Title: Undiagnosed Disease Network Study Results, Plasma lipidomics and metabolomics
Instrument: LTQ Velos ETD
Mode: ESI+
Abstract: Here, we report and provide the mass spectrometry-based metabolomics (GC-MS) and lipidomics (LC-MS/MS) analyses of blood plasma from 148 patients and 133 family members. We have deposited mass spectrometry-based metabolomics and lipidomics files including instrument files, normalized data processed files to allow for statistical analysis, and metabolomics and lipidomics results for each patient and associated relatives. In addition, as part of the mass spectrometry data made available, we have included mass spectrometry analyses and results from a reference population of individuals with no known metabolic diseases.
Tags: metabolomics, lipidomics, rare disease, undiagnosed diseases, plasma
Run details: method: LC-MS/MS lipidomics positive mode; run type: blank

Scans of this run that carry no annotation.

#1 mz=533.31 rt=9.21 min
[(515.3144,100);(516.2573,47);(524.8812,45);(473.4656,40);(445.3337,31);(403.1948,24);(475.2704,21);(497.4257,14);(471.3956,13);(498.3592,13);(457.2516,10);(489.3411,9);(419.2832,8);(501.3218,7);(487.3515,7);(413.2097,7);(459.3792,6);(211.1828,6);(401.2854,6);(305.1091,6);(227.1152,5);(417.4091,5)]

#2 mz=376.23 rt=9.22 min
[(359.1612,100);(157.0053,50);(341.2182,34);(358.2133,29);(97.0574,15);(111.0371,8);(123.1070,8);(169.1583,8);(316.2169,6);(113.1520,6);(299.2307,6);(101.0834,6);(153.1462,5);(331.2558,5);(313.2561,5);(155.1500,4);(246.2560,4);(289.1590,4);(317.2072,4)]

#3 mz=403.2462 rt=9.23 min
[(283.2579,100);(329.1210,37);(385.2570,33);(284.2823,31);(386.1850,21);(343.1301,6);(357.3336,5);(345.1129,5);(361.2715,4);(367.2578,4)]

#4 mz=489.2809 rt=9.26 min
[(471.3777,100);(472.2819,51);(480.8346,47);(359.0815,16);(453.3399,15);(429.3819,12);(357.1891,12);(401.2765,10);(431.2151,10);(443.4504,10);(375.3025,9);(123.0397,9);(481.4468,8);(445.4428,8);(470.3111,8);(454.2960,7);(415.4117,6);(361.2240,6);(298.9301,5);(391.2349,5);(444.4494,5);(238.9348,5)]

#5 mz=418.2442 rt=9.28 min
[(401.3145,100);(402.3258,37);(363.2548,21);(383.4151,14);(361.3179,13);(359.1870,12);(331.3146,11);(123.0924,11);(377.3134,9);(375.2612,7);(373.2724,6);(293.3032,6);(127.1178,6);(384.3228,6);(275.1864,5);(357.3977,5);(99.1236,4);(345.3853,4);(317.3418,4)]

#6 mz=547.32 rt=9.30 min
[(529.4811,100);(530.3574,43);(417.3425,26);(487.3542,22);(528.6747,20);(459.3699,19);(503.3235,15);(489.2995,14);(538.6068,12);(512.3426,12);(501.3528,10);(485.3962,10);(511.3932,10);(433.3236,8);(473.3719,8);(471.4016,8);(357.2018,7);(343.1694,7);(401.2525,6);(447.1856,6);(427.1655,6);(415.2491,6)]

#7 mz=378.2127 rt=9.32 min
[(361.1899,100);(360.2423,95);(115.1407,66);(99.0433,61);(123.0555,59);(248.2829,57);(97.0325,47);(113.0852,40);(157.1296,39);(111.1297,35);(101.1392,35);(141.1229,30);(137.1039,27);(343.2521,19);(195.1183,17);(142.0918,16);(231.0883,16);(318.2641,15);(193.1767,15);(332.2836,12);(155.0257,12);(91.1040,11)]

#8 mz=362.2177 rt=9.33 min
[(345.2126,100);(344.3621,32);(99.0927,24);(113.1271,17);(156.9938,16);(97.1220,13);(232.1230,13);(115.1433,10);(302.2952,8);(299.2123,7);(111.1501,7);(123.1207,7);(327.2448,7);(141.1675,6);(95.1117,5);(139.1084,5);(303.2886,5);(181.1623,5);(246.1935,4)]

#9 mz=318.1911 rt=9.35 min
[(301.1382,100);(157.1123,39);(99.0130,18);(283.1635,9);(169.0574,9);(113.0566,8);(97.0316,8);(243.1385,7);(115.0864,7);(101.0775,7);(126.9926,6);(125.0869,6);(109.0085,5);(164.8355,5);(141.1091,5);(95.1142,5);(183.0975,4);(155.1225,4)]

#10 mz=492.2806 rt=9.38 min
[(492.2849,100);(474.4399,72);(475.2595,46);(362.2597,28);(473.3957,20);(483.7706,19);(432.3168,16);(123.1195,15);(457.3168,13);(157.1159,11);(447.4120,10);(113.0766,9);(99.1267,7);(430.4523,7);(404.2313,6);(417.2616,6);(403.2517,6);(418.4056,6);(415.2905,6);(446.4450,5);(439.2258,5);(108.9299,5)]

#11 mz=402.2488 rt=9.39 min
[(283.3143,100);(329.1450,40);(385.3145,39);(284.3176,30);(386.2529,22);(361.3520,7);(343.0677,6);(345.3761,6);(347.1661,5);(384.4227,5);(271.2378,4);(357.3034,4)]

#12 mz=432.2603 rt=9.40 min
[(415.3782,100);(416.3471,83);(373.3053,14);(375.3768,10);(397.1690,9);(398.3245,7);(387.4413,7);(414.4374,7);(303.3464,7);(345.1226,6);(263.0988,6);(389.3301,6);(424.9620,6);(319.2281,6);(321.1100,5);(283.3062,5);(323.1006,5);(275.2891,5);(371.2686,5);(141.1064,5);(333.2712,5);(379.2864,5)]

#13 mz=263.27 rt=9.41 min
[(132.1385,100);(245.1539,9);(245.2270,5);(123.0807,4);(245.1176,4)]

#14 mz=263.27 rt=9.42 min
[(132.1193,100);(245.1612,36)]

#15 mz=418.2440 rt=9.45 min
[(401.2987,100);(402.2984,31);(363.2746,14);(361.3011,12);(359.2635,10);(331.2816,9);(383.1905,8);(319.2535,7);(123.1494,6);(373.2260,6);(287.2080,6);(275.2428,6);(127.1078,5);(365.3664,5);(345.1543,5);(293.2752,5);(391.2516,5);(384.3192,5);(299.2145,4);(289.2244,4)]

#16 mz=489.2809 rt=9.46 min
[(471.3091,100);(480.7513,55);(472.2608,45);(431.3797,14);(401.2145,13);(454.3502,10);(429.3465,10);(359.3171,7);(445.0971,7);(427.3380,7);(453.4012,7);(415.2451,7);(357.2350,5);(283.1503,5);(443.4183,5);(335.2223,4);(375.2337,4);(271.0942,4);(385.3287,4)]

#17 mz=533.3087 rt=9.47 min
[(515.4323,100);(524.8281,60);(516.3314,40);(473.2696,37);(403.2596,30);(445.4175,28);(475.2366,28);(498.3569,20);(497.4483,14);(514.8043,13);(471.4839,13);(459.3586,11);(343.2100,10);(489.3982,10);(329.2373,10);(527.7025,9);(345.1368,9);(237.1772,9);(269.2230,8);(327.2327,7);(487.3733,7);(123.1535,7)]

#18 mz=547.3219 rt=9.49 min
[(529.4180,100);(530.3143,54);(487.3309,29);(417.2373,23);(459.2953,20);(489.3446,20);(512.2120,15);(528.4476,13);(485.5146,12);(447.3837,11);(511.3253,11);(471.2596,10);(389.2723,10);(357.2366,8);(538.8997,8);(359.2072,8);(443.4325,7);(427.2542,7);(473.2501,7);(269.1696,7);(501.5056,6);(415.1775,6)]

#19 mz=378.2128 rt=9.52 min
[(360.2769,100);(361.2606,88);(111.1348,51);(99.0901,49);(157.1595,43);(113.1366,41);(115.0484,40);(141.0204,32);(248.1632,26);(101.1191,25);(142.0655,22);(155.1359,19);(343.3286,18);(231.1692,18);(159.1051,15);(139.1055,15);(109.1053,14);(137.1548,13);(181.0471,13);(342.3910,11);(359.6518,10);(264.1165,10)]

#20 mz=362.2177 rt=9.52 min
[(345.1546,100);(344.3294,35);(113.1149,13);(123.0415,12);(97.0228,11);(327.2749,11);(99.1196,10);(101.0473,9);(157.1265,8);(302.2412,7);(95.1169,7);(111.1526,6);(317.2253,6);(141.1206,5);(318.3581,5);(109.0741,5)]

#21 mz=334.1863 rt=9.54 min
[(317.1312,100);(316.2300,82);(97.0621,31);(101.1107,25);(171.1435,23);(215.1949,23);(169.1119,23);(157.0535,21);(115.0491,20);(113.0646,20);(149.1411,16);(123.1038,14);(299.1354,14);(99.0595,13);(111.1423,12);(257.0779,11);(204.2075,11);(125.0399,9);(225.2401,9);(298.1904,8);(274.2794,8);(203.1929,6)]

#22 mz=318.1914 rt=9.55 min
[(301.1693,100);(157.0131,33);(99.0274,23);(300.3180,15);(283.1210,12);(169.1143,10);(113.1191,8);(115.1201,7);(109.1453,7);(243.0376,6);(101.1283,5);(127.0407,5);(125.1050,4);(203.1391,4);(95.0732,4);(111.1162,4)]

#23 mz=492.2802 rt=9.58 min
[(474.3422,100);(475.2450,84);(432.3699,41);(362.1911,37);(473.3849,34);(457.3485,24);(447.3956,16);(157.1699,15);(113.1022,14);(123.1080,14);(434.4572,14);(456.5210,13);(429.3847,12);(169.1679,12);(111.0876,12);(425.2126,11);(125.0828,10);(115.1124,9);(248.1727,9);(404.3678,9);(445.3559,9);(137.0723,8)]

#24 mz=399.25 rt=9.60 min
[(299.1369,100);(199.0443,17);(381.2834,8)]

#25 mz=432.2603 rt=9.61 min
[(415.2988,100);(416.2386,90);(373.1653,15);(283.2967,12);(389.2900,10);(321.0370,10);(375.1833,10);(397.3322,9);(345.1729,9);(398.3196,8);(333.3311,8);(387.4090,7);(123.1612,7);(323.0249,6);(275.2351,6);(303.2202,5);(141.1482,5);(414.2009,5);(312.9931,5);(136.9152,5);(405.2755,5);(319.3022,4)]

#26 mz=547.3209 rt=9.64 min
[(529.4344,100);(530.3443,47);(417.2269,23);(487.3347,18);(489.2477,17);(528.5739,13);(512.2498,12);(459.3503,12);(309.3070,8);(473.3700,8);(485.4361,7);(511.1876,7);(501.4823,6);(503.4417,6);(538.7092,6);(357.1550,5);(433.3289,5);(427.1087,5);(471.3488,5);(415.2605,5)]

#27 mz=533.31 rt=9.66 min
[(515.4547,100);(524.8661,65);(516.3268,44);(473.3690,41);(475.1905,29);(403.2809,27);(445.3078,25);(514.7863,17);(497.4260,14);(487.3681,13);(498.3296,12);(433.3762,12);(457.4339,12);(489.4785,12);(417.3260,11);(401.3531,10);(375.2706,9);(522.2054,9);(456.3680,7);(435.1500,7);(363.4247,7);(527.8004,6)]

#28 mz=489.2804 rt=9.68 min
[(471.3933,100);(480.8876,61);(472.2817,51);(431.1839,17);(429.3368,15);(453.3154,15);(401.2493,14);(470.4912,13);(454.3394,13);(359.2581,12);(443.4163,9);(385.2488,8);(389.1993,7);(255.2122,7);(445.2746,7);(369.1733,7);(283.2385,7);(413.3496,7);(433.2309,6);(245.1881,6);(426.3550,6);(447.4116,6)]

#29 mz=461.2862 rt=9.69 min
[(443.3056,100);(444.2497,53);(289.2864,17);(425.4042,17);(401.3234,17);(303.2474,15);(403.3182,11);(426.2697,10);(307.2757,10);(405.2959,10);(255.1396,10);(141.1305,9);(269.1840,9);(373.3631,8);(452.6631,8);(415.4480,8);(387.2772,6);(341.1868,6);(433.3666,6);(329.2892,6);(155.1520,6);(416.3352,6)]

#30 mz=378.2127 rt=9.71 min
[(360.2474,100);(361.1973,83);(99.0546,69);(115.0703,35);(157.1386,32);(141.1458,31);(248.1556,30);(123.1174,25);(113.1020,24);(155.0828,21);(101.0937,20);(137.1389,19);(159.0550,18);(231.1768,14);(318.1215,13);(111.1261,12);(343.2793,12);(139.1052,11);(131.1654,10);(332.2043,9);(311.3549,9);(95.1271,9)]

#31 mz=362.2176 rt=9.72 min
[(345.1223,100);(344.1358,25);(99.0536,18);(157.0227,13);(113.1166,12);(111.1131,10);(115.1192,9);(302.1513,8);(215.0394,8);(123.0668,7);(327.1880,6);(181.1841,6);(232.1301,6);(141.0399,5);(127.0841,5);(299.1551,5);(170.9659,5);(319.0058,4)]

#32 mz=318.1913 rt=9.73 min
[(301.1812,100);(157.0379,35);(99.0660,18);(300.2930,14);(283.0786,11);(169.1270,10);(243.1253,7);(115.1113,7);(113.1241,6);(101.1218,5);(111.1412,5);(125.0978,5);(123.1559,5);(127.1178,5);(95.0660,5);(141.1290,5)]

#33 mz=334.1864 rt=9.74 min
[(316.2256,100);(317.1164,93);(169.1091,28);(171.1579,28);(101.1407,26);(99.0573,20);(115.0652,20);(149.1390,20);(111.1203,18);(157.1517,18);(113.1035,17);(274.1676,15);(123.1417,14);(109.1248,13);(299.1261,13);(215.1756,13);(298.1387,11);(155.1840,10);(204.0875,9);(271.0964,8);(167.0391,8);(257.1251,8)]

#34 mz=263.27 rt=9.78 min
[(132.1383,100);(245.1537,8);(245.2266,5);(123.0804,5);(245.1171,5)]

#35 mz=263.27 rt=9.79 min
[(132.1331,100);(245.1444,29)]

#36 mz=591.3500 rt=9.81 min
[(573.4893,100);(574.3995,56);(531.3177,34);(461.2671,27);(529.5513,19);(533.2360,17);(556.3739,15);(572.5086,12);(547.4365,11);(503.4990,11);(555.3299,10);(403.2792,10);(491.2830,9);(517.3883,8);(309.2813,8);(363.1779,8);(545.4476,7);(445.3682,7);(401.3322,7);(269.1808,7);(347.1656,7);(253.1604,6)]

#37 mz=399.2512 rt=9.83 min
[(299.1816,100);(199.0839,15);(381.2796,9)]

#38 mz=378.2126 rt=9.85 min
[(360.2332,100);(361.2473,71);(157.1168,44);(115.1269,35);(248.2802,35);(97.0657,35);(113.1290,34);(101.1148,29);(123.1217,27);(141.1327,20);(171.1544,15);(342.2559,13);(318.0651,12);(95.1215,12);(231.1947,11);(142.1482,10);(290.0931,10);(169.1689,9);(125.0478,9);(131.0710,9);(155.1443,8);(139.0181,8)]

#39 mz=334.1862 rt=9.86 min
[(317.2542,100);(316.2482,90);(97.0738,43);(169.1426,32);(115.1197,29);(101.1163,28);(171.1452,27);(157.0717,22);(113.0711,18);(215.1832,15);(274.2734,14);(187.0764,14);(111.1154,13);(204.1602,13);(299.0933,11);(109.1137,10);(298.1889,10);(148.9971,10);(203.1587,9);(123.1424,8);(306.2281,8);(291.9939,8)]

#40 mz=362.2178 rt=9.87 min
[(345.2162,100);(344.4166,43);(99.0700,23);(113.1214,20);(157.0448,14);(101.1115,12);(295.2259,10);(327.2572,8);(123.1447,8);(115.0428,8);(302.2066,7);(111.1279,7);(304.3129,6);(109.0556,5);(95.0807,5);(316.0154,5);(317.1671,5);(343.2974,5);(232.1974,4);(326.3050,4)]

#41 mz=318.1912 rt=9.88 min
[(301.1209,100);(157.0470,42);(99.0532,26);(300.1245,14);(97.0818,14);(169.1463,10);(101.1379,10);(283.1714,9);(123.1285,9);(113.0374,8);(109.0754,8);(243.0783,8);(203.1918,6);(111.1398,5);(141.1064,5);(137.0936,5);(125.1005,5);(183.1334,5);(127.0977,4);(143.0803,4)]

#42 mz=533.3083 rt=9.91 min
[(515.3884,100);(524.7860,75);(516.2713,43);(473.2671,40);(445.3242,28);(403.2980,26);(514.7499,26);(475.1589,25);(498.3073,24);(497.3016,16);(487.3030,14);(343.2716,12);(413.2249,10);(471.3469,10);(457.2522,9);(333.2098,9);(525.4298,8);(327.3177,8);(345.2189,7);(474.0728,7);(459.3110,7);(419.3367,7)]

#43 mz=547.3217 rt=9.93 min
[(529.4740,100);(530.3624,37);(487.3526,22);(489.2949,21);(417.2662,19);(459.3210,15);(528.7986,12);(512.2745,11);(485.4175,11);(511.3062,11);(427.1337,9);(309.3292,8);(473.3273,8);(501.4316,8);(329.2980,8);(359.1900,7);(471.3612,6);(503.3702,6);(538.6832,6);(340.9801,6);(443.3116,6);(345.1193,6)]

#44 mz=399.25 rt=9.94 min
[(299.1414,100);(199.0540,15);(381.2899,9)]

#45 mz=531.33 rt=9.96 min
[(513.3669,100);(514.3083,46);(401.2584,35);(473.3255,25);(471.2862,23);(496.3971,21);(443.3242,19);(495.4365,17);(487.4062,15);(399.2643,13);(341.2716,12);(457.2677,12);(267.1693,11);(325.3523,11);(411.3306,10);(455.2740,10);(269.1949,9);(253.2160,9);(271.1786,9);(383.3204,8);(299.2426,8);(311.1757,7)]

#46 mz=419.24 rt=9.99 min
[(401.3530,100);(363.1004,27);(402.2804,27);(359.2437,13);(361.3129,13);(384.3283,11);(373.2935,11);(383.3263,10);(123.1129,9);(275.1104,8);(400.6819,8);(331.3286,7);(375.2701,7);(391.3944,6);(127.1302,5);(317.1906,5);(305.2557,5);(293.2109,4);(227.2490,4);(109.1502,4);(355.3784,4);(343.2504,4)]

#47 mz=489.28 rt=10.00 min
[(471.3606,100);(480.8400,67);(472.3524,40);(429.2493,20);(431.3376,17);(359.1802,13);(470.4782,12);(454.3114,11);(357.1508,10);(401.2763,10);(445.3611,9);(453.4201,8);(255.2286,8);(195.1350,7);(412.2557,7);(461.5327,7);(415.3047,6);(269.1559,6);(283.1432,6);(389.0818,6);(285.2668,6);(443.3740,5)]

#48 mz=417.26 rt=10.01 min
[(399.2592,100);(400.2487,54);(297.2584,23);(361.2253,19);(371.2640,14);(329.2737,13);(381.2619,11);(357.4034,11);(359.1948,11);(298.3259,9);(389.3695,9);(382.2650,9);(283.2429,8);(355.3276,7);(284.2184,7);(293.1986,7);(373.3005,7);(375.4097,6);(261.2287,5);(229.1408,5);(137.1786,5);(286.2943,5)]

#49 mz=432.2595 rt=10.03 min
[(415.3429,100);(416.2597,97);(373.2162,19);(397.3404,13);(387.3037,13);(414.7168,11);(375.2640,11);(320.9760,10);(398.3259,9);(319.0872,8);(389.3178,7);(345.2948,7);(323.0044,7);(303.2249,7);(312.3278,7);(359.2287,7);(311.3735,6);(313.3560,6);(329.3743,6);(405.2272,5);(275.2612,5);(167.0783,5)]

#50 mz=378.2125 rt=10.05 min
[(360.2693,100);(361.2092,70);(99.0319,58);(157.1240,53);(113.0525,52);(123.0846,50);(115.0240,47);(140.9143,42);(248.1012,34);(155.1267,26);(320.3581,23);(101.0547,18);(318.3189,18);(230.9756,18);(343.2943,18);(95.1148,17);(142.1380,16);(139.1603,15);(287.2978,12);(315.2737,11);(301.1984,11);(332.0677,11)]

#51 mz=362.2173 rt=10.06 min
[(345.1987,100);(344.3431,29);(99.0907,23);(157.1484,19);(97.0815,15);(327.2389,11);(343.7162,11);(115.0581,9);(101.1363,9);(317.1843,8);(215.2715,7);(303.1334,7);(302.1997,7);(295.2850,5);(285.1651,5);(232.2143,5);(299.1743,5);(169.1847,4)]

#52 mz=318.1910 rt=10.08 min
[(301.1843,100);(157.0531,38);(99.1361,17);(97.0519,16);(300.3156,15);(169.1285,10);(101.0850,8);(283.1757,8);(113.0284,7);(243.0106,6);(125.0694,6);(123.1201,6);(127.0401,6);(109.1019,6);(115.0868,6);(95.1328,5);(155.1244,5);(183.1052,4);(143.0980,4)]

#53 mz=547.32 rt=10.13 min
[(529.2937,100);(530.2934,49);(487.2246,21);(489.1127,19);(417.2892,17);(512.3424,13);(459.3871,12);(511.3150,11);(473.3509,10);(501.4416,9);(538.5212,8);(503.3428,8);(357.1264,5);(485.4513,5);(431.2606,5);(240.9012,5);(375.2944,5);(427.2023,4);(443.3484,4);(343.2512,4);(359.2312,4);(229.1821,4)]

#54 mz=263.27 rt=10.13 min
[(132.1384,100);(245.1533,8);(245.1178,4);(245.2268,4)]

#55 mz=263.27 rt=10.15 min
[(132.1228,100);(245.1689,30)]

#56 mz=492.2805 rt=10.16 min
[(474.4674,100);(475.2747,66);(362.2685,38);(432.3456,31);(457.2245,24);(473.3542,17);(157.0288,16);(447.3515,14);(123.1419,14);(113.0226,13);(484.0731,12);(483.3365,12);(111.1047,10);(139.1174,9);(155.0891,9);(430.1990,9);(403.3604,9);(434.3124,8);(248.2273,8);(137.1133,8);(441.3729,8);(215.1790,7)]

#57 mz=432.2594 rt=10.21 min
[(415.2891,100);(416.2386,72);(397.3414,15);(373.1847,13);(375.3344,12);(398.2284,11);(312.3545,9);(345.3162,9);(313.2812,8);(387.4098,8);(389.0959,7);(275.2443,6);(320.9514,6);(291.3148,5);(323.0046,5);(303.2975,5);(305.1809,5);(127.1525,5);(191.1761,5);(333.1842,4);(283.3497,4);(123.0540,4)]

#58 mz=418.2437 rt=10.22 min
[(401.3512,100);(402.2969,34);(363.2385,19);(275.2294,13);(359.2137,12);(345.1552,10);(123.0552,10);(319.2138,9);(361.2180,8);(400.4941,8);(127.0972,8);(331.3441,7);(373.3396,7);(271.2251,6);(293.1778,6);(287.1508,6);(289.2299,5);(291.1382,5);(375.4402,4);(255.2460,4)]

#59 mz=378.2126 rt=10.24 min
[(360.2590,100);(361.2459,85);(99.1192,65);(115.0808,57);(157.1194,45);(248.1895,41);(97.0363,39);(141.0425,27);(111.0483,27);(123.1479,24);(113.0732,23);(100.9895,22);(343.2872,21);(137.0903,14);(155.1297,14);(320.3712,14);(195.1778,12);(359.4036,11);(342.3489,10);(109.1163,10);(95.0386,10);(315.8051,9)]

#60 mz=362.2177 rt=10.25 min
[(345.1805,100);(344.2641,32);(99.0316,20);(113.1211,19);(97.0798,17);(123.1250,12);(101.1296,11);(157.0828,10);(326.8744,10);(141.1432,8);(243.2567,7);(115.1460,6);(111.1265,6);(316.1302,5);(318.3018,5);(153.0374,5);(139.1326,5);(151.1417,5);(181.0460,4);(302.2665,4);(285.1851,4)]
